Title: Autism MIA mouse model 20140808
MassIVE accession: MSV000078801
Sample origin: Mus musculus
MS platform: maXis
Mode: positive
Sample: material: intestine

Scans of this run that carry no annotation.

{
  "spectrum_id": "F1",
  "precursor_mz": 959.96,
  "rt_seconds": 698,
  "mass": [169.23, 614.97, 713.71, 764.17, 815.01, 841.97, 848.64, 862.70, 863.79, 870.13, 894.53, 946.81, 953.03, 959.97],
  "RelativeIntensity": [2, 7, 13, 17, 15, 12, 9, 17, 17, 12, 10, 4, 4, 100]
}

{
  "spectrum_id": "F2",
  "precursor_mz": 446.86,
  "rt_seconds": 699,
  "mass": [203.02, 351.74, 365.20, 366.86, 368.88, 369.89, 379.33, 389.00, 389.88, 401.87, 414.85, 430.87, 431.36, 432.82],
  "RelativeIntensity": [33, 39, 35, 31, 32, 41, 31, 31, 36, 39, 100, 38, 31, 38]
}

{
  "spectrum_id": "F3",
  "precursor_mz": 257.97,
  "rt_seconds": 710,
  "mass": [88.05, 125.48, 133.49, 133.97, 169.61, 194.91, 198.94, 200.92, 216.94, 223.06, 224.94, 232.96, 236.94, 237.94],
  "RelativeIntensity": [37, 40, 36, 37, 43, 47, 38, 37, 100, 37, 35, 40, 44, 43]
}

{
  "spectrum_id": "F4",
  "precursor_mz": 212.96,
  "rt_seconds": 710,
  "mass": [47.22, 97.96, 98.46, 115.97, 124.97, 125.48, 125.98, 133.98, 134.48, 134.98, 142.98, 161.96, 163.96, 212.92],
  "RelativeIntensity": [18, 30, 17, 19, 63, 24, 30, 100, 30, 32, 41, 17, 26, 24]
}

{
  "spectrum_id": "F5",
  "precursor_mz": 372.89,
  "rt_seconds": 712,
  "mass": [92.56, 147.12, 196.95, 266.88, 313.99, 320.87, 332.38, 334.86, 336.87, 338.05, 341.42, 351.86, 354.88, 372.91],
  "RelativeIntensity": [26, 26, 29, 29, 29, 28, 27, 27, 41, 29, 28, 27, 100, 49]
}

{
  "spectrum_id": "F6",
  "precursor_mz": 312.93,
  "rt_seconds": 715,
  "mass": [170.93, 230.89, 233.90, 258.90, 271.27, 271.92, 276.91, 276.94, 281.08, 282.90, 290.89, 291.42, 294.92, 312.92],
  "RelativeIntensity": [23, 24, 23, 55, 22, 29, 100, 23, 28, 23, 22, 25, 71, 42]
}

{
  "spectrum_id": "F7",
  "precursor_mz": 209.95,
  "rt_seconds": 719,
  "mass": [106.96, 124.97, 131.00, 133.98, 134.95, 136.95, 140.02, 142.98, 145.95, 161.02, 163.96, 166.96, 172.97, 191.45],
  "RelativeIntensity": [20, 43, 26, 100, 30, 17, 17, 60, 16, 19, 47, 22, 30, 16]
}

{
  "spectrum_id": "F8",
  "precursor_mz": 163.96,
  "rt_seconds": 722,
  "mass": [97.96, 102.05, 102.96, 106.69, 106.96, 115.97, 118.94, 120.08, 125.47, 133.98, 136.94, 137.99, 142.98, 154.95],
  "RelativeIntensity": [27, 22, 24, 30, 67, 63, 28, 30, 22, 100, 27, 25, 47, 27]
}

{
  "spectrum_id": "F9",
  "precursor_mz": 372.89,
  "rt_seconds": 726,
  "mass": [134.77, 203.11, 263.05, 264.15, 280.90, 287.84, 308.90, 323.39, 336.87, 337.90, 354.88, 355.12, 355.89, 372.91],
  "RelativeIntensity": [22, 23, 26, 26, 25, 25, 29, 29, 26, 22, 100, 24, 45, 24]
}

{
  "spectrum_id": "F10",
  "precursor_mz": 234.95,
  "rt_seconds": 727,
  "mass": [104.96, 128.01, 144.00, 198.93, 200.93, 207.45, 208.92, 212.01, 214.46, 216.94, 221.94, 223.56, 232.93, 234.95],
  "RelativeIntensity": [18, 18, 19, 57, 35, 19, 19, 19, 19, 47, 19, 19, 27, 100]
}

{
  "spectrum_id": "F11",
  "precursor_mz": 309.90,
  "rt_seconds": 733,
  "mass": [148.42, 216.39, 220.03, 221.94, 232.93, 244.88, 247.92, 253.91, 272.89, 276.91, 291.40, 294.92, 299.91, 301.42],
  "RelativeIntensity": [44, 66, 47, 46, 53, 43, 50, 51, 43, 68, 100, 93, 51, 56]
}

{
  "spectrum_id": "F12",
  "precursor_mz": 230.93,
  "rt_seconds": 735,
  "mass": [99.38, 124.97, 133.98, 134.98, 145.31, 155.93, 156.03, 157.10, 160.91, 178.93, 195.98, 200.45, 200.49, 210.99],
  "RelativeIntensity": [44, 100, 43, 78, 36, 51, 45, 62, 54, 37, 35, 39, 37, 37]
}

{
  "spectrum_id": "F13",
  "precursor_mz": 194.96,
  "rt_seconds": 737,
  "mass": [119.66, 132.91, 133.98, 134.00, 134.94, 138.97, 142.98, 154.11, 164.98, 165.51, 172.04, 172.97, 174.97, 180.00],
  "RelativeIntensity": [49, 47, 45, 77, 45, 70, 50, 46, 51, 48, 49, 100, 70, 60]
}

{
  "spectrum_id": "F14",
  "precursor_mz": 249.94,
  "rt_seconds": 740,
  "mass": [69.42, 83.87, 120.95, 130.04, 154.96, 164.98, 165.48, 174.98, 198.93, 198.95, 212.92, 216.94, 227.93, 234.95],
  "RelativeIntensity": [26, 25, 23, 22, 23, 22, 22, 23, 63, 25, 23, 63, 22, 100]
}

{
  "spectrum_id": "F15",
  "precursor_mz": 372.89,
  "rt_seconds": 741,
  "mass": [247.61, 290.03, 290.90, 296.91, 299.42, 316.51, 320.87, 329.88, 336.87, 354.89, 355.89, 360.89, 372.89, 373.16],
  "RelativeIntensity": [35, 33, 34, 29, 29, 28, 46, 28, 41, 100, 39, 38, 73, 35]
}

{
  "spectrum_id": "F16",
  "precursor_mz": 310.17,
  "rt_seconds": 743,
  "mass": [214.91, 215.86, 223.42, 229.95, 252.92, 260.90, 274.42, 276.91, 293.63, 294.92, 297.90, 300.40, 300.91, 301.41],
  "RelativeIntensity": [38, 42, 48, 42, 41, 50, 42, 100, 40, 49, 42, 42, 47, 42]
}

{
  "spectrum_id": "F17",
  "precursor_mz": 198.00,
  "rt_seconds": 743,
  "mass": [57.31, 131.51, 134.94, 138.97, 156.97, 158.97, 164.92, 170.12, 174.98, 176.98, 180.95, 181.99, 184.95, 198.00],
  "RelativeIntensity": [57, 42, 41, 71, 100, 58, 41, 57, 76, 46, 59, 57, 50, 62]
}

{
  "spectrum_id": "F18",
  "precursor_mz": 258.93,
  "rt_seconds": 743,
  "mass": [87.13, 116.35, 123.87, 124.97, 133.98, 172.97, 176.93, 182.95, 194.92, 209.96, 216.94, 224.44, 234.95, 243.95],
  "RelativeIntensity": [47, 48, 50, 54, 50, 66, 59, 47, 44, 50, 74, 55, 100, 49]
}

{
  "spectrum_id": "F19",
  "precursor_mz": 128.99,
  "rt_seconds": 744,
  "mass": [55.48, 70.99, 92.17, 97.03, 107.99, 115.50, 116.93, 116.94, 117.16, 119.01, 128.96],
  "RelativeIntensity": [63, 46, 62, 59, 76, 83, 70, 66, 39, 100, 72]
}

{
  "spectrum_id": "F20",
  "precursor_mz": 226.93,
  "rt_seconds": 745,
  "mass": [114.99, 136.51, 156.98, 166.96, 180.90, 184.97, 185.97, 192.45, 196.92, 196.94, 198.96, 201.13, 201.95, 207.47],
  "RelativeIntensity": [43, 43, 63, 45, 44, 100, 36, 57, 39, 46, 37, 38, 40, 38]
}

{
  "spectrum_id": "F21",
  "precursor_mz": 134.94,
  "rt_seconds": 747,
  "mass": [88.95, 97.96, 97.99, 106.96, 110.12, 115.97, 116.46, 116.93, 119.58, 124.98, 125.05, 125.97, 131.01, 134.94],
  "RelativeIntensity": [68, 39, 39, 100, 44, 87, 39, 89, 39, 70, 37, 39, 39, 56]
}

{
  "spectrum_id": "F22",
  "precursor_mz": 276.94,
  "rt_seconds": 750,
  "mass": [121.25, 134.94, 136.12, 150.06, 180.95, 200.93, 205.90, 207.94, 212.91, 216.94, 232.95, 234.95, 236.90, 258.95],
  "RelativeIntensity": [52, 91, 45, 51, 70, 79, 51, 53, 47, 67, 47, 100, 47, 47]
}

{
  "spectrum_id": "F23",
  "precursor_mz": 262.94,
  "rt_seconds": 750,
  "mass": [90.02, 124.26, 179.60, 182.98, 194.92, 198.93, 216.94, 222.94, 230.92, 231.35, 231.94, 231.96, 244.94, 248.95],
  "RelativeIntensity": [31, 29, 28, 28, 33, 52, 31, 29, 39, 34, 30, 40, 100, 29]
}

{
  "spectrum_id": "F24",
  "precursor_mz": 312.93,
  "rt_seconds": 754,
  "mass": [238.87, 255.38, 271.92, 272.91, 276.91, 280.92, 283.43, 290.89, 294.92, 298.39, 299.92, 300.91, 310.17, 312.93],
  "RelativeIntensity": [30, 28, 30, 29, 45, 29, 35, 53, 100, 29, 31, 32, 32, 53]
}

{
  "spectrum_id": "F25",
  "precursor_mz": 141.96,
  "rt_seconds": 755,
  "mass": [52.37, 77.09, 97.97, 107.08, 113.96, 115.95, 124.98, 126.47, 131.98, 133.93, 133.98, 138.95],
  "RelativeIntensity": [24, 42, 36, 36, 56, 5, 48, 17, 55, 43, 100, 26]
}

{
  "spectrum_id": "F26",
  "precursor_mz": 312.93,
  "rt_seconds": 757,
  "mass": [175.10, 182.57, 212.68, 224.90, 233.93, 258.11, 269.91, 272.88, 276.90, 278.91, 286.90, 294.92, 295.92, 312.93],
  "RelativeIntensity": [22, 26, 26, 21, 23, 22, 22, 27, 100, 23, 30, 85, 24, 34]
}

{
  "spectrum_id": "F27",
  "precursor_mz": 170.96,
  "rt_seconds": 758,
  "mass": [106.93, 118.94, 124.98, 133.98, 134.07, 134.94, 137.95, 138.96, 143.99, 150.53, 152.96, 163.96, 164.97, 170.97],
  "RelativeIntensity": [45, 43, 79, 89, 48, 71, 69, 43, 78, 60, 66, 100, 48, 62]
}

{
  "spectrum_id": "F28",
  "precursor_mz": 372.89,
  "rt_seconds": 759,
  "mass": [181.95, 296.93, 297.41, 318.67, 326.88, 336.88, 339.41, 352.20, 354.88, 354.93, 355.88, 356.87, 356.90, 372.89],
  "RelativeIntensity": [53, 48, 44, 50, 45, 73, 58, 57, 99, 45, 77, 55, 62, 100]
}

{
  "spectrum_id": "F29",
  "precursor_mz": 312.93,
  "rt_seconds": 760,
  "mass": [156.89, 166.00, 232.93, 257.23, 258.90, 268.98, 276.91, 276.96, 277.91, 291.89, 294.92, 303.18, 312.93, 313.16],
  "RelativeIntensity": [20, 26, 19, 19, 24, 22, 100, 18, 29, 19, 85, 18, 44, 19]
}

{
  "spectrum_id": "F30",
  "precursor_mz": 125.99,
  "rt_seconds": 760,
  "mass": [106.50, 106.96, 110.37, 110.98, 116.93, 123.84],
  "RelativeIntensity": [100, 98, 77, 88, 77, 14]
}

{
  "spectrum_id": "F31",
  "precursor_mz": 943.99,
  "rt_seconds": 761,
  "mass": [105.49, 742.22, 758.82, 785.28, 808.43, 839.39, 855.57, 862.68, 862.73, 888.69, 943.62, 943.99, 944.10, 944.19],
  "RelativeIntensity": [8, 17, 12, 25, 10, 20, 20, 12, 13, 11, 18, 100, 14, 15]
}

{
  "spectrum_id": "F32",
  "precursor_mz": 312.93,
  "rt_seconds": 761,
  "mass": [178.91, 215.89, 223.11, 244.37, 262.41, 265.92, 276.91, 286.08, 289.90, 294.92, 296.91, 300.92, 302.39, 312.93],
  "RelativeIntensity": [32, 31, 30, 38, 36, 33, 100, 34, 32, 75, 34, 31, 65, 40]
}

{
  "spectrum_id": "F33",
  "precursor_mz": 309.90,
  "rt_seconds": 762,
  "mass": [155.96, 231.93, 246.89, 258.90, 261.52, 268.89, 269.92, 269.95, 271.41, 275.39, 276.90, 291.94, 294.92, 310.18],
  "RelativeIntensity": [41, 49, 45, 43, 43, 41, 43, 45, 49, 41, 85, 44, 100, 77]
}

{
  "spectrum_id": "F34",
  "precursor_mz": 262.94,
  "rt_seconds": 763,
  "mass": [133.98, 136.92, 146.96, 152.27, 182.48, 198.96, 216.04, 226.92, 228.92, 232.97, 234.95, 238.93, 244.94, 252.92],
  "RelativeIntensity": [34, 38, 34, 35, 30, 56, 31, 32, 31, 36, 36, 43, 100, 34]
}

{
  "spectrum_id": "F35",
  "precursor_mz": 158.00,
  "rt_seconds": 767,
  "mass": [106.99, 115.97, 116.97, 124.97, 125.47, 125.98, 133.98, 134.48, 135.98, 136.00, 138.95, 142.98, 143.49, 143.98],
  "RelativeIntensity": [61, 37, 36, 75, 37, 23, 100, 30, 25, 23, 30, 62, 24, 20]
}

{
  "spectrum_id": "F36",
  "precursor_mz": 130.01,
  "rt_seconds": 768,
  "mass": [109.36, 110.01, 118.01, 128.02],
  "RelativeIntensity": [48, 54, 64, 100]
}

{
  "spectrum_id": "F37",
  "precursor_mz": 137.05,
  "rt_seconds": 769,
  "mass": [46.62, 90.03, 98.96, 106.96, 115.97, 116.92, 116.97, 124.97, 125.48, 125.97, 133.98, 134.48, 134.94, 137.05],
  "RelativeIntensity": [22, 29, 43, 47, 33, 35, 43, 87, 38, 18, 100, 30, 67, 25]
}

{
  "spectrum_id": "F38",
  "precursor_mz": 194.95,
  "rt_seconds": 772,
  "mass": [100.95, 134.95, 136.95, 142.01, 145.50, 149.98, 150.80, 152.95, 154.96, 156.96, 168.97, 170.48, 174.98, 183.97],
  "RelativeIntensity": [33, 37, 40, 41, 50, 50, 33, 60, 32, 32, 39, 44, 100, 34]
}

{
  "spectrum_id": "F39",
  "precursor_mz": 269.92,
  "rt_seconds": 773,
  "mass": [137.05, 138.04, 174.99, 178.94, 180.95, 218.95, 219.44, 222.92, 227.95, 229.97, 230.93, 233.23, 233.91, 240.43],
  "RelativeIntensity": [100, 38, 30, 21, 26, 21, 26, 21, 27, 25, 20, 24, 27, 23]
}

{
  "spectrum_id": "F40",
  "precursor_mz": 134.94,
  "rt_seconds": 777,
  "mass": [63.26, 76.49, 86.95, 88.96, 97.96, 106.96, 115.97, 116.46, 116.93, 116.98, 117.98, 124.97, 125.97, 134.94],
  "RelativeIntensity": [26, 34, 34, 34, 30, 65, 63, 26, 51, 26, 28, 100, 51, 46]
}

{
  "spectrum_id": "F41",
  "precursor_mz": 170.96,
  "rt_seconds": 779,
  "mass": [97.95, 100.99, 106.97, 116.93, 119.45, 123.02, 133.98, 134.19, 134.94, 138.96, 142.98, 143.98, 154.98, 155.50],
  "RelativeIntensity": [43, 50, 41, 51, 43, 44, 65, 41, 100, 41, 50, 39, 44, 43]
}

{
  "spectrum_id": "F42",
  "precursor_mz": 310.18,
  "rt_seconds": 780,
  "mass": [106.64, 143.11, 170.56, 222.04, 225.63, 252.91, 266.68, 274.89, 276.92, 282.49, 288.49, 289.39, 304.85, 310.18],
  "RelativeIntensity": [34, 36, 41, 35, 33, 37, 31, 42, 100, 42, 34, 36, 42, 81]
}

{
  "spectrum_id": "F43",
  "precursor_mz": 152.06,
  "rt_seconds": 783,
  "mass": [55.19, 102.01, 115.97, 116.93, 117.93, 118.52, 128.98, 131.95, 132.93, 134.94, 136.04, 136.93, 147.00, 148.00],
  "RelativeIntensity": [43, 42, 39, 71, 38, 35, 29, 31, 34, 100, 44, 38, 54, 34]
}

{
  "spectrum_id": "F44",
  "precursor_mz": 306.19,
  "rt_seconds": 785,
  "mass": [45.20, 188.77, 219.14, 239.16, 258.06, 258.70, 265.25, 280.66, 283.80, 299.77, 302.14, 304.11, 306.08, 306.17],
  "RelativeIntensity": [83, 100, 89, 84, 96, 83, 84, 90, 92, 97, 79, 90, 89, 82]
}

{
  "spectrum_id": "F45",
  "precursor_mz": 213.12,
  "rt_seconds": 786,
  "mass": [93.88, 97.96, 106.96, 115.96, 124.02, 124.97, 133.98, 137.04, 142.98, 154.02, 155.46, 163.03, 172.04, 202.55],
  "RelativeIntensity": [40, 56, 47, 75, 39, 62, 100, 72, 73, 41, 62, 42, 44, 42]
}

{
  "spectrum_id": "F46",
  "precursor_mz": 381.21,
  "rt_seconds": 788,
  "mass": [108.15, 141.10, 169.09, 248.03, 273.52, 296.55, 310.18, 315.57, 347.53, 362.78, 364.84, 377.62, 378.73, 381.21],
  "RelativeIntensity": [58, 58, 100, 54, 52, 55, 58, 60, 61, 58, 54, 63, 58, 65]
}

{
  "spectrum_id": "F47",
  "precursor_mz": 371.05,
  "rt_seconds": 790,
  "mass": [66.68, 174.99, 193.00, 211.01, 221.00, 222.01, 239.01, 258.15, 268.56, 335.73, 361.18, 370.68, 371.05, 371.19],
  "RelativeIntensity": [25, 42, 48, 35, 100, 24, 42, 27, 23, 24, 24, 29, 32, 35]
}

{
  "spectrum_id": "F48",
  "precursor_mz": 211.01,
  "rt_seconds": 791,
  "mass": [124.97, 125.98, 133.98, 138.24, 142.99, 150.01, 163.97, 174.99, 179.07, 184.07, 189.96, 194.91, 194.96, 209.08],
  "RelativeIntensity": [91, 51, 100, 50, 98, 54, 55, 69, 46, 49, 51, 54, 68, 49]
}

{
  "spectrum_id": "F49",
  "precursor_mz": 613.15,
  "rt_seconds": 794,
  "mass": [58.99, 63.95, 136.06, 136.08, 138.05, 152.05, 348.07, 452.10, 462.10, 489.25, 491.22, 541.55, 613.16, 613.22],
  "RelativeIntensity": [31, 36, 100, 37, 33, 47, 38, 33, 51, 38, 32, 31, 77, 32]
}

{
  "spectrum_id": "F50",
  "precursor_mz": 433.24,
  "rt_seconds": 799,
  "mass": [152.06, 182.14, 213.13, 262.02, 262.49, 275.63, 350.51, 362.88, 412.45, 414.62, 415.71, 427.49, 433.25, 433.58],
  "RelativeIntensity": [19, 20, 25, 19, 19, 18, 19, 20, 19, 19, 18, 19, 92, 100]
}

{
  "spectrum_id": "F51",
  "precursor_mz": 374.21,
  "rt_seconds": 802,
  "mass": [129.08, 136.06, 137.06, 147.07, 229.12, 311.18, 315.54, 316.67, 332.15, 339.03, 340.17, 354.88, 355.89, 374.20],
  "RelativeIntensity": [36, 44, 36, 53, 75, 41, 40, 39, 37, 36, 48, 71, 68, 100]
}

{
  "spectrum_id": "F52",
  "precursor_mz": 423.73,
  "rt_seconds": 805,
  "mass": [160.09, 160.96, 166.07, 169.13, 243.64, 315.11, 330.17, 330.20, 332.53, 351.81, 371.49, 386.55, 404.74, 418.74],
  "RelativeIntensity": [100, 92, 99, 92, 97, 95, 89, 95, 94, 95, 88, 88, 88, 99]
}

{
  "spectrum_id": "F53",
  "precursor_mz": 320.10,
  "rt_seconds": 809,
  "mass": [110.06, 172.03, 188.05, 201.13, 225.57, 251.15, 257.93, 265.78, 272.89, 274.16, 293.67, 303.18, 318.16, 320.10],
  "RelativeIntensity": [57, 46, 63, 54, 42, 55, 45, 42, 47, 47, 53, 44, 43, 100]
}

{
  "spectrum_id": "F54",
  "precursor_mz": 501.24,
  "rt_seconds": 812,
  "mass": [129.38, 169.17, 189.10, 237.60, 394.04, 406.38, 426.81, 437.76, 462.07, 472.93, 480.25, 499.63, 501.23, 501.26],
  "RelativeIntensity": [91, 88, 83, 100, 84, 88, 92, 86, 92, 83, 94, 86, 97, 84]
}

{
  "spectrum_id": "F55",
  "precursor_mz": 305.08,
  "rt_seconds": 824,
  "mass": [120.08, 128.99, 132.04, 133.07, 158.09, 173.05, 193.01, 234.96, 242.41, 266.38, 266.98, 283.89, 287.13, 290.04],
  "RelativeIntensity": [46, 45, 46, 42, 45, 100, 43, 45, 47, 67, 46, 59, 43, 46]
}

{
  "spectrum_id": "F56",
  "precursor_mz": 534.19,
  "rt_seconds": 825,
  "mass": [222.05, 263.11, 317.95, 354.76, 369.11, 370.17, 431.18, 458.65, 472.23, 478.98, 518.05, 531.33, 531.87, 534.06],
  "RelativeIntensity": [24, 30, 24, 25, 100, 25, 24, 24, 25, 24, 25, 24, 24, 26]
}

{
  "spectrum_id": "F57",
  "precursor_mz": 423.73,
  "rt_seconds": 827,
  "mass": [127.09, 139.05, 166.09, 173.09, 321.68, 354.53, 367.20, 402.14, 416.18, 419.85, 420.94, 421.89, 422.15, 423.73],
  "RelativeIntensity": [36, 37, 89, 42, 34, 34, 31, 31, 38, 35, 33, 37, 43, 100]
}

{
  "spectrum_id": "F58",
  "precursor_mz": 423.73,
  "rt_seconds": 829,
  "mass": [60.21, 102.06, 114.06, 233.54, 281.57, 293.87, 339.07, 340.94, 345.09, 377.39, 398.91, 404.90, 406.83, 423.73],
  "RelativeIntensity": [36, 40, 43, 36, 47, 39, 47, 38, 39, 47, 38, 45, 40, 100]
}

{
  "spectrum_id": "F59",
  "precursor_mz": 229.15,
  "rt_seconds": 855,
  "mass": [56.97, 73.41, 89.97, 116.07, 151.93, 157.10, 169.95, 173.08, 182.03, 183.93, 200.95, 201.45, 201.94, 229.15],
  "RelativeIntensity": [28, 29, 27, 100, 33, 28, 27, 45, 27, 35, 28, 27, 29, 63]
}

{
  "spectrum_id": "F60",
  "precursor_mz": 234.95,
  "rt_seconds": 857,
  "mass": [104.07, 148.95, 156.97, 175.11, 178.06, 182.94, 196.02, 198.94, 215.13, 216.93, 230.93, 233.10, 233.15, 234.95],
  "RelativeIntensity": [26, 30, 26, 27, 25, 27, 29, 46, 31, 63, 36, 32, 46, 100]
}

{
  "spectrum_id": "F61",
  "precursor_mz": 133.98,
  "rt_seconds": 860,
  "mass": [91.53, 106.96, 115.97, 116.93, 117.06, 121.02, 122.56, 124.97, 125.97, 133.98],
  "RelativeIntensity": [35, 30, 46, 24, 37, 36, 14, 41, 39, 100]
}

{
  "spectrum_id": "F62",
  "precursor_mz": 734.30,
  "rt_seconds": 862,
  "mass": [110.06, 129.11, 213.09, 269.13, 313.00, 362.14, 402.67, 552.49, 619.99, 623.83, 636.21, 730.85, 731.75, 734.30],
  "RelativeIntensity": [40, 71, 43, 42, 42, 58, 40, 47, 44, 41, 44, 43, 48, 100]
}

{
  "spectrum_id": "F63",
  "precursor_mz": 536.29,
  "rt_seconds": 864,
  "mass": [147.07, 369.85, 407.10, 427.72, 440.50, 458.71, 466.74, 474.72, 488.60, 491.26, 530.62, 535.91, 536.29, 536.36],
  "RelativeIntensity": [59, 54, 62, 61, 56, 57, 59, 65, 56, 63, 70, 60, 100, 55]
}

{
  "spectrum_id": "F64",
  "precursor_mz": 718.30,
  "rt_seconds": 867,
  "mass": [129.10, 169.14, 245.13, 274.10, 318.15, 363.15, 366.65, 409.16, 583.74, 611.74, 659.87, 688.16, 715.06, 718.31],
  "RelativeIntensity": [45, 36, 38, 37, 36, 44, 36, 35, 44, 36, 40, 36, 39, 100]
}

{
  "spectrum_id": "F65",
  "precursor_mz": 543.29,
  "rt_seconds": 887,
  "mass": [412.20, 431.86, 491.25, 491.61, 491.94, 511.56, 516.22, 521.57, 537.01, 540.60, 541.29, 542.98, 543.00, 543.63],
  "RelativeIntensity": [72, 59, 93, 83, 59, 55, 66, 55, 57, 55, 59, 100, 59, 54]
}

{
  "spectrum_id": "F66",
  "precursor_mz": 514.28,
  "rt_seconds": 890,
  "mass": [130.05, 136.07, 155.08, 187.12, 211.14, 287.74, 360.23, 402.20, 427.20, 495.28, 506.65, 507.31, 511.77, 514.28],
  "RelativeIntensity": [58, 100, 73, 58, 57, 53, 54, 54, 69, 71, 59, 57, 65, 90]
}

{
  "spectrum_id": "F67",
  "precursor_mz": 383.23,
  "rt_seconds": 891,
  "mass": [155.08, 158.63, 191.96, 218.09, 241.05, 253.11, 270.62, 297.12, 304.06, 324.97, 335.15, 362.95, 379.53, 383.23],
  "RelativeIntensity": [38, 38, 34, 59, 36, 34, 36, 35, 34, 34, 38, 41, 37, 100]
}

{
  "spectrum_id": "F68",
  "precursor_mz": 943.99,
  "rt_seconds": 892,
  "mass": [105.28, 209.09, 226.12, 271.97, 341.19, 606.46, 629.41, 810.39, 816.27, 911.62, 940.16, 941.41, 941.94, 944.00],
  "RelativeIntensity": [27, 32, 28, 30, 27, 28, 27, 35, 30, 38, 32, 30, 30, 100]
}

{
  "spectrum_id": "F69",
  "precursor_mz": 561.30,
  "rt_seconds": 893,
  "mass": [46.42, 211.11, 215.13, 261.12, 361.14, 379.82, 397.71, 488.47, 527.50, 553.29, 557.95, 558.52, 559.29, 561.53],
  "RelativeIntensity": [65, 66, 65, 100, 67, 64, 74, 70, 70, 68, 75, 75, 97, 67]
}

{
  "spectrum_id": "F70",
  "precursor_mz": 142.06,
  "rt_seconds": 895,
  "mass": [45.07, 55.40, 88.17, 98.91, 115.06, 116.98, 117.06, 122.51, 127.54, 128.05, 131.07, 132.09, 133.08, 142.07],
  "RelativeIntensity": [34, 85, 56, 72, 66, 71, 72, 82, 100, 75, 95, 77, 64, 62]
}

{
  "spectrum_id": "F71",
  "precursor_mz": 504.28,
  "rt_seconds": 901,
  "mass": [129.10, 179.12, 195.12, 325.67, 341.64, 342.24, 384.70, 453.67, 463.27, 469.53, 503.91, 504.00, 504.10, 504.28],
  "RelativeIntensity": [89, 76, 100, 69, 73, 78, 74, 70, 76, 72, 86, 72, 76, 85]
}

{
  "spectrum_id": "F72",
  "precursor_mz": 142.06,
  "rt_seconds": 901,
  "mass": [49.86, 88.95, 97.86, 97.97, 102.01, 114.04, 115.05, 117.07, 118.74, 121.97, 130.06, 134.94, 140.53, 142.07],
  "RelativeIntensity": [63, 90, 47, 65, 63, 82, 100, 62, 24, 51, 93, 76, 74, 56]
}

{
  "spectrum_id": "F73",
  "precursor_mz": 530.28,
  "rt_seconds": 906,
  "mass": [187.11, 213.12, 376.62, 390.56, 422.05, 435.24, 446.19, 447.10, 460.27, 466.75, 481.43, 491.72, 527.32, 528.51],
  "RelativeIntensity": [100, 56, 58, 62, 54, 53, 54, 52, 62, 53, 58, 56, 59, 53]
}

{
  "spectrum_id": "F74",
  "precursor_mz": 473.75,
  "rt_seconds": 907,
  "mass": [201.12, 240.14, 324.02, 360.38, 405.23, 433.92, 437.95, 438.21, 447.27, 466.94, 470.52, 471.55, 473.75, 473.83],
  "RelativeIntensity": [54, 36, 36, 38, 45, 38, 36, 36, 37, 38, 40, 45, 100, 40]
}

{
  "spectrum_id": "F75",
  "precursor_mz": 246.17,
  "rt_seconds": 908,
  "mass": [125.09, 159.02, 174.97, 179.71, 187.10, 188.09, 191.91, 198.93, 198.97, 200.95, 203.91, 209.94, 236.12, 246.17],
  "RelativeIntensity": [14, 15, 18, 15, 65, 15, 14, 14, 14, 17, 19, 14, 16, 100]
}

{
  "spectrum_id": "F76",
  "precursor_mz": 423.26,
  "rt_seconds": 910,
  "mass": [143.04, 192.05, 229.15, 234.06, 234.09, 252.07, 253.06, 387.69, 391.95, 399.86, 419.22, 421.18, 423.19, 423.26],
  "RelativeIntensity": [24, 27, 37, 43, 24, 100, 24, 30, 25, 26, 29, 29, 26, 25]
}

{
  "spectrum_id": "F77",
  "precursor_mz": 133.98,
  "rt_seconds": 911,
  "mass": [89.95, 99.60, 100.15, 115.97, 116.93, 124.98, 133.98],
  "RelativeIntensity": [41, 23, 40, 49, 41, 66, 100]
}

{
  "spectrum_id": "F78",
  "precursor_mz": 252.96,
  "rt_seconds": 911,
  "mass": [108.04, 117.08, 155.25, 194.45, 198.93, 199.44, 199.93, 216.94, 222.46, 230.94, 233.01, 234.95, 252.96, 253.11],
  "RelativeIntensity": [14, 13, 13, 13, 41, 14, 16, 34, 13, 14, 14, 100, 39, 18]
}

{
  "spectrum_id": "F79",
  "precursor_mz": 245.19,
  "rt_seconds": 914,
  "mass": [62.06, 99.05, 130.08, 132.10, 154.01, 167.54, 172.95, 181.93, 184.08, 185.54, 187.09, 199.18, 215.01, 245.19],
  "RelativeIntensity": [19, 17, 16, 42, 15, 18, 18, 17, 15, 17, 34, 34, 15, 100]
}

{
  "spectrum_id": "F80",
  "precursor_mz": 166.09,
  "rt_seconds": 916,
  "mass": [88.95, 97.96, 106.97, 116.99, 118.94, 124.97, 124.99, 128.44, 133.98, 137.96, 138.96, 142.99, 145.95, 166.12],
  "RelativeIntensity": [46, 37, 44, 42, 37, 40, 57, 41, 100, 40, 42, 46, 50, 42]
}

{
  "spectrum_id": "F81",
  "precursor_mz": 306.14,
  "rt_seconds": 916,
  "mass": [63.13, 142.94, 144.09, 146.06, 170.05, 171.10, 174.98, 188.07, 205.09, 231.53, 234.96, 237.57, 256.57, 297.42],
  "RelativeIntensity": [38, 36, 41, 55, 38, 37, 36, 100, 73, 36, 37, 38, 45, 37]
}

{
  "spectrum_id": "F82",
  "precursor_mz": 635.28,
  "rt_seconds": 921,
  "mass": [295.16, 304.09, 348.66, 396.21, 426.82, 427.19, 441.60, 476.68, 506.26, 609.75, 611.49, 624.11, 633.34, 635.32],
  "RelativeIntensity": [71, 100, 63, 69, 66, 71, 70, 81, 69, 65, 67, 67, 67, 76]
}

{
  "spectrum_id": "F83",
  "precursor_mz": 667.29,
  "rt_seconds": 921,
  "mass": [154.09, 181.06, 192.11, 211.12, 296.21, 340.19, 601.94, 623.09, 632.59, 638.74, 639.20, 665.28, 666.89, 667.29],
  "RelativeIntensity": [38, 41, 41, 49, 41, 44, 44, 40, 44, 40, 47, 40, 47, 100]
}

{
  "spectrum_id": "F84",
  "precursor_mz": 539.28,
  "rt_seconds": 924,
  "mass": [215.10, 295.68, 425.87, 429.23, 429.74, 479.60, 481.58, 487.19, 490.17, 498.50, 502.64, 525.67, 537.29, 538.94],
  "RelativeIntensity": [54, 56, 59, 56, 61, 56, 68, 57, 57, 79, 54, 57, 55, 100]
}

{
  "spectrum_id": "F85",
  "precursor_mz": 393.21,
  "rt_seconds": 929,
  "mass": [101.11, 120.08, 158.96, 206.56, 242.92, 269.65, 329.37, 333.35, 354.87, 354.89, 370.67, 370.88, 385.19, 393.21],
  "RelativeIntensity": [8, 12, 8, 9, 9, 9, 9, 9, 9, 17, 9, 9, 10, 100]
}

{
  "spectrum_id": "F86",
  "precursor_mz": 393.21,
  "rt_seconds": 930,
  "mass": [69.73, 132.10, 141.11, 161.92, 243.59, 259.12, 278.17, 312.64, 314.63, 336.44, 344.34, 373.17, 377.90, 393.21],
  "RelativeIntensity": [6, 7, 6, 6, 6, 6, 6, 8, 7, 6, 6, 7, 9, 100]
}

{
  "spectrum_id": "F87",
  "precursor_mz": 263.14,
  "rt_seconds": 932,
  "mass": [116.07, 120.08, 121.08, 138.91, 147.07, 178.60, 207.06, 222.92, 226.41, 234.95, 243.11, 244.93, 245.10, 263.14],
  "RelativeIntensity": [45, 100, 20, 20, 20, 21, 20, 22, 20, 28, 21, 28, 24, 42]
}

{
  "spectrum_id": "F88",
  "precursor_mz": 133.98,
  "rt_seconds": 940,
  "mass": [64.33, 64.96, 85.52, 88.95, 98.46, 108.85, 115.97, 116.92, 124.97, 128.99, 133.95, 133.98],
  "RelativeIntensity": [55, 37, 62, 42, 55, 19, 93, 27, 48, 37, 23, 100]
}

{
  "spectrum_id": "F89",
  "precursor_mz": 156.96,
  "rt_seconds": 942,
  "mass": [97.95, 106.96, 106.99, 113.00, 117.51, 124.97, 125.00, 126.53, 133.98, 134.98, 138.18, 142.98, 143.48, 154.96],
  "RelativeIntensity": [35, 46, 62, 35, 45, 44, 36, 39, 100, 52, 37, 41, 73, 35]
}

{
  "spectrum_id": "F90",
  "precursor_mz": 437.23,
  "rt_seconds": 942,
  "mass": [218.59, 228.11, 253.88, 271.82, 272.13, 322.16, 345.49, 375.66, 382.54, 386.89, 390.89, 396.88, 404.98, 437.24],
  "RelativeIntensity": [8, 8, 7, 7, 7, 7, 8, 8, 7, 7, 8, 10, 8, 100]
}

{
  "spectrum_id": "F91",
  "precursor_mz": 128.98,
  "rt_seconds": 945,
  "mass": [88.99, 98.47, 111.05, 117.57, 129.03],
  "RelativeIntensity": [100, 66, 57, 55, 28]
}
